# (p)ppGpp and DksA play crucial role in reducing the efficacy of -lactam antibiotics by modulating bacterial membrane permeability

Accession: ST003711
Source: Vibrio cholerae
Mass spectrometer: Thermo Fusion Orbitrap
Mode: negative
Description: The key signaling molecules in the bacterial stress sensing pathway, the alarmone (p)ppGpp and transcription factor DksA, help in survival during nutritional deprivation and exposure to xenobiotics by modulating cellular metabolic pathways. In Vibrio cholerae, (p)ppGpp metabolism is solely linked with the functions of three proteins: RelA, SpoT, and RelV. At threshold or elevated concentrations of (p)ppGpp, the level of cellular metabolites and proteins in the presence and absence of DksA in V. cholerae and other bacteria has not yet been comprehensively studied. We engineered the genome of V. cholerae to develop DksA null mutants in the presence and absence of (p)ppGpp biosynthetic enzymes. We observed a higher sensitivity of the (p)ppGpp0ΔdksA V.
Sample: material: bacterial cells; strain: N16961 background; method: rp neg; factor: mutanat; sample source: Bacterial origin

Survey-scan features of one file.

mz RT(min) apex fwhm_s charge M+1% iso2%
327.8774 13.08 4.3e3 55 - - -
238.9571 13.08 3.8e3 29 - - -
286.9189 13.08 3.1e3 14 - - -
433.8370 13.08 2.7e3 21 - - -
90.9954 13.11 1.1e4 16 - - -
524.6267 13.14 9.3e3 59 - - -
440.9117 13.14 4.7e3 25 - - -
130.9922 13.14 4.4e3 48 - - -
204.9246 13.14 4.0e3 18 - - -
185.1183 13.14 4.0e3 45 - - -
237.9078 13.14 2.9e3 14 - - -
196.9466 13.14 2.8e3 12 - - -
410.9353 13.17 4.5e3 61 - - -
162.9398 13.17 4.4e3 32 - - -
599.8712 13.17 4.1e3 32 - - -
306.9437 13.17 3.9e3 28 - - -
150.9468 13.17 3.3e3 16 - - -
365.8888 13.17 3.0e3 14 - - -
138.8600 13.20 4.7e3 50 - - -
338.9164 13.20 3.6e3 14 - - -
218.9324 13.20 3.1e3 23 - - -
91.0142 13.23 1.4e4 11 - - -
314.9139 13.23 5.3e3 25 - - -
236.9365 13.23 4.0e3 59 - - -
172.9578 13.23 3.8e3 34 - - -
456.8786 13.23 2.4e3 16 - - -
392.9302 13.26 3.6e3 22 - - -
115.0147 13.26 3.1e3 23 - - -
180.8996 13.29 3.8e4 7 - - -
170.8708 13.29 2.6e4 7 - - -
102.9486 13.29 2.2e4 7 - - -
216.8771 13.29 1.7e4 7 - - -
136.9097 13.29 1.5e4 7 - - -
188.9331 13.29 1.5e4 7 - - -
182.8966 13.29 1.3e4 7 - - -
275.9063 13.29 1.2e4 25 - - -
320.8865 13.29 1.1e4 16 - - -
144.9432 13.29 1.0e4 16 - - -
209.9191 13.29 9.1e3 7 - - -
128.8779 13.29 6.4e3 36 - - -
248.8872 13.29 5.7e3 37 - - -
191.9302 13.29 3.3e3 14 - - -
161.8755 13.29 3.3e3 16 - - -
403.5556 13.29 3.0e3 20 - - -
74.0245 13.29 3.0e3 14 - - -
277.0117 13.29 2.2e3 14 - - -
186.9340 13.32 7.9e3 7 - - -
203.9367 13.32 4.7e3 14 - - -
286.9189 13.32 4.6e3 23 - - -
133.0141 13.32 4.3e3 66 - - -
314.9529 13.32 3.2e3 30 - - -
220.8451 13.32 3.1e3 16 - - -
409.0065 13.35 3.9e3 36 - - -
442.0529 13.35 3.8e3 30 - - -
440.8896 13.35 3.8e3 14 - - -
232.9351 13.35 3.2e3 27 - - -
650.8687 13.35 3.1e3 23 - - -
204.9567 13.35 2.9e3 14 - - -
112.0038 13.38 3.2e3 34 - - -
349.9122 13.41 4.3e3 20 - - -
482.8996 13.41 4.1e3 64 - - -
232.9445 13.41 3.9e3 20 - - -
162.8933 13.41 3.9e3 37 - - -
378.8967 13.41 3.5e3 32 - - -
116.0351 13.44 3.1e4 105 - - -
88.9879 13.44 5.3e3 32 - - -
367.9067 13.44 4.8e3 61 - - -
436.8774 13.44 4.7e3 19 - - -
155.0713 13.47 4.3e3 11 - - -
190.8884 13.47 4.2e3 20 - - -
218.9319 13.47 3.2e3 16 - - -
504.8647 13.47 3.2e3 11 - - -
420.8687 13.47 2.7e3 16 - - -
201.8893 13.50 5.6e3 61 - - -
254.9171 13.50 2.9e3 12 - - -
130.9790 13.50 2.5e3 11 - - -
117.0192 13.53 3.4e4 92 - - -
143.1076 13.53 4.1e3 11 - - -
364.8963 13.53 4.0e3 14 - - -
92.0097 13.53 2.9e3 9 - - -
229.0120 13.56 2.8e3 16 - - -
598.8541 13.56 2.6e3 18 - - -
134.0471 13.59 3.3e4 23 - - -
172.0978 13.59 3.9e3 18 - - -
257.9190 13.59 3.8e3 30 - - -
229.9373 13.59 3.1e3 32 - - -
258.8191 13.59 3.1e3 21 - - -
91.0143 13.62 1.4e4 12 - - -
208.9415 13.62 3.6e3 16 - - -
92.9747 13.62 2.3e3 27 - - -
162.8409 13.65 3.1e3 9 - - -
203.8863 13.65 2.6e3 11 - - -
68.9955 13.65 2.5e3 23 - - -
221.8425 13.68 2.7e4 68 - - -
440.9116 13.68 3.0e3 25 - - -
237.9079 13.74 3.3e3 11 - - -
146.0457 13.77 3.7e3 18 - - -
90.9955 13.79 1.1e4 28 - - -
147.9700 13.79 3.3e3 30 - - -
133.0140 13.79 2.7e3 11 - - -
291.8837 13.79 2.7e3 12 - - -
127.0763 13.82 3.5e3 27 - - -
136.0402 13.82 3.0e3 14 - - -
